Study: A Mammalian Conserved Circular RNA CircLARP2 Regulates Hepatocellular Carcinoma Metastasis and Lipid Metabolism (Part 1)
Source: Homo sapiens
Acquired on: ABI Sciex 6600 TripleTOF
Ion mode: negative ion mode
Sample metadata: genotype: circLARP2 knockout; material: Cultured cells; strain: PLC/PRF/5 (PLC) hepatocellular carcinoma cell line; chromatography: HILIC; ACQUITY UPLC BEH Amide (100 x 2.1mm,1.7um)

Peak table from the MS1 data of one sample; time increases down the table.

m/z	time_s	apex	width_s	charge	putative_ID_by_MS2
666.061	20	2.0e4	3	1
98.949	20	1.8e4	3	-
489.276	21	3.2e4	3	1
201.024	22	1.7e4	5	1
248.988	22	1.0e4	5	-
421.226	22	1.3e4	3	1
265.148	23	3.2e5	3	1
465.304	23	1.2e5	3	1
293.179	23	8.4e4	3	-	C14H29O4S-
309.174	23	5.0e4	4	1
353.048	23	2.7e4	5	1
371.058	23	2.6e4	4	-	C19H15O6S-
172.990	23	2.1e4	5	-
186.045	24	3.3e5	5	-
473.283	24	6.9e4	4	1
337.203	24	2.7e4	4	1
381.233	24	2.1e4	3	1
188.044	24	5.7e4	5	1
353.201	24	2.9e4	4	1
425.257	24	1.0e4	3	1
397.226	25	3.3e4	5	1
339.199	26	3.4e5	3	1
325.182	26	3.1e5	4	1
126.904	26	3.6e4	3	-
485.279	26	1.3e4	3	-
311.168	26	2.7e5	3	1	C17H27O3S-
297.152	26	6.0e4	3	-
281.060	26	1.6e4	3	2
272.118	26	1.2e4	4	-
212.002	26	1.1e4	3	-
564.342	27	8.6e5	3	1
112.985	28	8.6e5	5	1
204.969	28	1.8e4	5	-
68.995	28	1.2e6	5	1
547.256	28	1.4e4	3	-
569.239	28	1.3e4	5	-
154.973	28	1.3e4	5	-
273.632	29	3.8e4	5	-
467.300	29	2.8e4	4	-
236.096	29	2.5e4	5	1
274.127	29	1.9e4	3	-
205.160	29	1.0e4	4	-
196.010	30	3.3e4	5	-	C5H10NO3S2-
273.627	30	2.2e4	7	-
265.149	30	1.7e4	5	-
374.246	30	3.4e5	3	1
353.050	30	3.0e4	7	1
410.220	30	2.2e4	2	-
543.296	30	1.0e4	3	-
417.320	31	3.4e5	2	-
393.273	31	3.7e4	4	-
572.478	31	1.9e4	3	-	C34H67ClNO3-
570.462	31	1.3e4	3	-
82.954	32	3.6e5	4	-
84.951	32	1.0e5	4	-
389.291	32	8.6e4	3	-
239.129	32	4.9e4	2	1
195.139	32	4.8e4	2	-
66.959	32	1.7e4	4	-
367.356	32	1.1e4	3	-
283.264	33	1.9e6	5	1
371.058	33	1.5e6	2	1
281.247	33	1.1e5	2	1
311.295	33	2.2e4	5	1
327.230	33	1.7e4	4	-
339.326	33	1.4e4	3	1
329.246	33	1.1e4	3	-
255.233	34	1.6e6	3	1
773.532	34	1.0e5	2	1	C42H79O10P [M-H]-
180.034	34	3.5e4	3	-
407.260	34	2.2e4	3	-
199.169	34	2.0e4	3	-
241.217	34	1.8e4	3	-
171.140	34	1.5e4	5	-
110.974	34	1.4e4	3	-
294.177	34	1.3e4	3	-
385.251	34	1.3e4	5	-
277.183	34	1.0e4	5	-
269.247	34	1.0e4	5	-
746.510	35	1.3e5	5	1
748.525	35	5.9e4	4	1
772.524	35	3.6e4	4	-
788.523	35	3.1e4	4	1
766.533	35	2.8e4	5	1
770.566	35	2.5e4	3	1
844.602	35	2.2e4	3	-	PC 36:2, C44H84NO8P [M+CH3COO]-
776.549	35	1.4e4	5	-
720.493	35	9.9e3	3	1
157.123	36	1.6e5	3	-
742.537	36	8.1e4	4	1
744.554	36	8.0e4	3	1
716.523	36	7.8e4	4	1
818.587	36	6.2e4	3	-
722.513	36	4.6e4	3	1	C41H73NO7P-
764.522	36	3.9e4	3	1
821.565	36	3.6e4	5	1
791.554	36	2.8e4	5	1
762.511	36	2.8e4	4	1
793.537	36	2.3e4	5	1
816.575	36	2.1e4	3	-	C44H83NO10P-
